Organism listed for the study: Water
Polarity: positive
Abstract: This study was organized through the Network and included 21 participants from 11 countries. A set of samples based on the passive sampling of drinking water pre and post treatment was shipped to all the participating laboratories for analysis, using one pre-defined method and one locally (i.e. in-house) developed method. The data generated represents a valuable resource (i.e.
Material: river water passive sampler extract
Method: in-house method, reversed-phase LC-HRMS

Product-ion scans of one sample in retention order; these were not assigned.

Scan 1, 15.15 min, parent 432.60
75.0230 : 13
87.0428 : 7
89.0572 : 9
97.0964 : 5
109.0988 : 5
121.0995 : 6
127.1094 : 5
133.0110 : 22
133.0826 : 10
133.1021 : 5
149.0191 : 7
149.0432 : 100
150.0436 : 17
151.0439 : 7
177.1113 : 6
286.2175 : 23
328.2733 : 16
329.2758 : 7
360.2403 : 52
361.2396 : 19
362.2510 : 7
402.2888 : 6

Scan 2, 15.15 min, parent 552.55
75.0255 : 30
89.0612 : 32
117.0714 : 43
133.0842 : 56
177.1113 : 24
286.2175 : 100
286.2414 : 11
287.2183 : 26
327.2085 : 11
328.2656 : 37
346.2725 : 49
347.2706 : 20
368.2570 : 26
371.2350 : 18
399.1462 : 13
415.2555 : 18
438.1756 : 11

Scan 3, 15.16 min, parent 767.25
117.0714 : 7
286.2199 : 10
286.2271 : 6
328.2656 : 100
329.2708 : 18
330.2620 : 3
330.2723 : 4
336.0470 : 2
338.0383 : 3
338.0487 : 4
338.0539 : 4
338.0616 : 2
340.0459 : 3
346.2777 : 12
347.2758 : 2
347.2837 : 3
352.2907 : 3
368.2435 : 3
368.2597 : 9
444.0561 : 3
446.0468 : 2
446.0587 : 3

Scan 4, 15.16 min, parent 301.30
71.0826 : 2
71.0850 : 3
71.0874 : 2
74.0406 : 4
75.0258 : 89
76.0248 : 5
76.0285 : 4
77.0218 : 4
88.0541 : 3
88.0580 : 5
118.0321 : 3
242.2298 : 22
243.2231 : 2
243.2297 : 5
243.2341 : 5
243.2407 : 2
286.2177 : 100
287.2208 : 31
288.2137 : 7
288.2184 : 8
288.2352 : 3

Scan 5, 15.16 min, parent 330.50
75.0245 : 100
76.0260 : 16
77.0218 : 6
117.0717 : 19
118.0735 : 3
242.2298 : 11
286.2177 : 28
287.2208 : 21
288.2184 : 2
328.2657 : 6

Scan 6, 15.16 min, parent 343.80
75.0245 : 100
76.0272 : 4
77.0218 : 2
117.0717 : 21
230.2142 : 4
242.2298 : 11
243.2319 : 3
286.2200 : 75
287.2231 : 87
287.2447 : 4
288.2209 : 5
328.2682 : 4

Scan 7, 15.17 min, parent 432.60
71.0838 : 8
75.0258 : 11
83.0834 : 5
87.0418 : 7
89.0602 : 9
95.0836 : 6
133.0113 : 18
133.0845 : 10
149.0280 : 14
149.0434 : 100
149.0538 : 16
150.0456 : 11
151.0373 : 6
239.1465 : 7
286.2105 : 17
287.2256 : 6
328.2606 : 14
329.2759 : 7
360.2376 : 37
361.2342 : 11
402.2802 : 7
422.4375 : 7

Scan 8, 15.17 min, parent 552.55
71.0850 : 12
75.0245 : 21
89.0575 : 54
117.0747 : 36
133.0878 : 62
177.1096 : 31
286.2224 : 100
287.2208 : 29
327.1983 : 14
328.2631 : 42
346.2777 : 53
368.2570 : 24
371.2268 : 29
399.1517 : 16
415.2554 : 19

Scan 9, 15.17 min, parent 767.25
117.0747 : 12
285.0448 : 10
286.2200 : 22
328.2657 : 100
329.2708 : 22
330.2595 : 7
336.0547 : 15
338.0565 : 26
340.0486 : 21
342.0465 : 9
346.2777 : 21
347.2811 : 7
352.2880 : 7
368.2542 : 18
391.0519 : 10
393.0516 : 12
444.0559 : 13
446.0496 : 15
448.0508 : 11
497.0663 : 8
499.0527 : 9
499.0653 : 9

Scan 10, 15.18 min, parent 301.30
71.0848 : 3
74.0417 : 4
75.0256 : 87
76.0246 : 6
77.0216 : 4
88.0565 : 6
118.0334 : 3
242.2319 : 18
243.2296 : 4
286.2199 : 100
287.2206 : 33
288.2016 : 3
288.2183 : 9

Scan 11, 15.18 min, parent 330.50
75.0244 : 100
76.0258 : 6
77.0216 : 3
117.0715 : 14
242.2275 : 7
286.2175 : 26
287.2206 : 9
328.2655 : 5

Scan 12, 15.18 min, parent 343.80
75.0244 : 100
76.0234 : 5
77.0203 : 3
117.0730 : 27
230.2097 : 5
242.2275 : 9
243.2340 : 2
286.2175 : 79
287.2230 : 18
288.2016 : 3
288.2207 : 4
328.2604 : 4

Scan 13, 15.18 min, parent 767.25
283.0454 : 26
285.0446 : 30
286.2223 : 38
328.2681 : 100
329.2732 : 27
336.0520 : 55
338.0460 : 96
340.0484 : 90
342.0359 : 30
342.0490 : 30
343.0018 : 23
346.2724 : 28
346.2829 : 25
368.2623 : 32
389.0545 : 26
391.0546 : 39
393.0487 : 48
395.0423 : 24
444.0529 : 43
446.0555 : 46
448.0537 : 34
497.0601 : 25

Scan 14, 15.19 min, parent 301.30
71.0849 : 4
74.0406 : 3
74.0430 : 3
75.0257 : 95
76.0260 : 7
76.0296 : 2
77.0242 : 2
85.1011 : 2
88.0567 : 5
118.0305 : 3
118.0336 : 3
242.2256 : 23
242.2300 : 23
242.2344 : 19
243.2299 : 5
243.2343 : 4
286.2203 : 100
287.2091 : 9
287.2211 : 33
288.2116 : 6
288.2164 : 9
288.2212 : 8

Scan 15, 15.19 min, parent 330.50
75.0245 : 100
76.0260 : 6
77.0229 : 2
117.0717 : 12
242.2213 : 2
242.2278 : 5
242.2322 : 6
286.2179 : 22
287.2211 : 6
288.2188 : 2
328.2635 : 4

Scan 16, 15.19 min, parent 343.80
75.0245 : 94
76.0247 : 7
76.0309 : 2
77.0229 : 3
88.0567 : 3
117.0640 : 3
117.0732 : 22
118.0765 : 2
230.2101 : 7
242.2322 : 13
243.2343 : 3
286.2203 : 100
286.2490 : 2
287.2211 : 33
288.2092 : 4
288.2212 : 4
300.2381 : 2
328.2661 : 5

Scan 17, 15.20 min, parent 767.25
133.0862 : 37
283.0435 : 23
285.0498 : 42
286.2155 : 25
328.2609 : 64
329.2661 : 25
336.0526 : 73
338.0491 : 100
340.0438 : 91
342.0443 : 31
391.0524 : 49
393.0493 : 41
395.0401 : 24
444.0536 : 43
446.0562 : 47
448.0365 : 31
497.0608 : 30
499.0597 : 39

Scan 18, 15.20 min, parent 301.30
71.0838 : 4
74.0418 : 3
75.0257 : 85
76.0260 : 6
77.0193 : 3
88.0567 : 4
118.0290 : 3
242.2320 : 19
243.2341 : 6
286.2177 : 100
287.2208 : 29
288.2161 : 7

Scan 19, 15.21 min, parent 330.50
75.0245 : 100
76.0260 : 4
77.0230 : 2
117.0717 : 12
242.2254 : 6
242.2298 : 6
286.2177 : 29
287.2232 : 8
288.2209 : 2
328.2631 : 4
328.2708 : 3

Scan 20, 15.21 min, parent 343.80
71.0838 : 3
75.0245 : 100
76.0285 : 6
77.0205 : 3
85.1012 : 2
88.0567 : 3
117.0702 : 24
118.0321 : 3
118.0719 : 2
230.2056 : 5
242.2276 : 12
243.2253 : 3
286.2201 : 88
286.2415 : 9
287.2208 : 22
288.2161 : 5
300.2304 : 2
300.2378 : 3
328.2708 : 4
329.2606 : 2

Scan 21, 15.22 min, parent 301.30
71.0834 : 3
74.0414 : 4
75.0241 : 91
76.0256 : 7
77.0226 : 3
88.0563 : 5
118.0302 : 3
242.2275 : 24
243.2318 : 5
286.2176 : 100
287.2207 : 30
288.2184 : 8

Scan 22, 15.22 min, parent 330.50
75.0241 : 100
76.0244 : 7
77.0214 : 3
117.0698 : 19
118.0731 : 2
242.2275 : 9
286.2176 : 46
287.2160 : 31
287.2207 : 34
287.2255 : 31
288.2137 : 3
288.2208 : 3
288.2256 : 3
328.2657 : 6

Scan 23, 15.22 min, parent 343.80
71.0822 : 4
74.0414 : 2
75.0241 : 100
76.0232 : 7
77.0214 : 3
117.0728 : 25
118.0302 : 4
118.0700 : 2
118.0762 : 3
230.2076 : 6
230.2183 : 5
242.2297 : 13
243.2340 : 4
260.2378 : 2
286.2176 : 99
287.2207 : 26
288.2041 : 3
288.2160 : 7
300.2280 : 3
300.2402 : 4
328.2683 : 5
342.2762 : 3

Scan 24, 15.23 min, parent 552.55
89.0585 : 89
117.0728 : 14
131.0708 : 14
133.0825 : 100
177.1075 : 65
195.0660 : 16
221.1411 : 14
283.1737 : 30
283.1855 : 20
286.2224 : 55
287.2112 : 18
327.1984 : 55
328.2607 : 14
346.2752 : 18
371.2243 : 60
415.2413 : 19
415.2528 : 32
416.2480 : 12
540.4374 : 14
545.4100 : 14

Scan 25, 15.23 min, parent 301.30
71.0861 : 3
74.0418 : 3
75.0245 : 76
76.0272 : 4
77.0217 : 3
88.0580 : 4
118.0290 : 3
242.2277 : 20
243.2320 : 5
286.2178 : 100
286.2393 : 3
287.2209 : 30
288.2138 : 8

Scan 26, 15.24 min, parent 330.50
75.0245 : 100
76.0259 : 7
77.0205 : 4
117.0716 : 15
242.2277 : 10
243.2342 : 3
286.2178 : 46
287.2209 : 11
288.2210 : 4
328.2633 : 5

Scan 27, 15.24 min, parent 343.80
69.0682 : 2
71.0849 : 2
74.0406 : 2
75.0245 : 100
76.0259 : 6
77.0229 : 4
88.0553 : 3
117.0732 : 23
118.0719 : 3
230.2121 : 5
242.2321 : 11
243.2276 : 2
286.2178 : 83
287.2185 : 28
288.2234 : 5
300.2354 : 5
328.2684 : 4

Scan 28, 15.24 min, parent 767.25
117.0701 : 25
133.0845 : 26
283.0457 : 22
285.0473 : 39
286.2178 : 22
287.0440 : 24
328.2684 : 48
336.0472 : 52
338.0515 : 100
340.0461 : 78
342.0363 : 26
342.0493 : 26
343.0021 : 23
391.0578 : 40
393.0435 : 34
444.0533 : 38
446.0529 : 46
448.0421 : 28
448.0571 : 27
497.0699 : 21
499.0625 : 25
501.0434 : 25

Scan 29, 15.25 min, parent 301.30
74.0392 : 3
74.0429 : 2
75.0244 : 62
76.0234 : 6
76.0295 : 2
77.0191 : 3
77.0228 : 3
88.0565 : 4
118.0289 : 2
242.2256 : 16
242.2300 : 16
243.2255 : 3
243.2299 : 4
243.2343 : 4
243.2409 : 2
286.2180 : 100
286.2395 : 8
287.2211 : 27
288.1996 : 2
288.2140 : 6
288.2188 : 6
288.2308 : 3

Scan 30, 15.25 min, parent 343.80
71.0872 : 2
74.0392 : 2
75.0244 : 97
76.0234 : 7
77.0216 : 3
87.0429 : 2
117.0701 : 22
117.0823 : 3
118.0274 : 2
118.0703 : 2
118.0764 : 3
230.2101 : 6
242.2278 : 18
243.2321 : 2
286.1870 : 2
286.2204 : 100
286.2538 : 3
287.2259 : 23
288.2116 : 5
288.2212 : 7
300.2332 : 5
328.2610 : 6
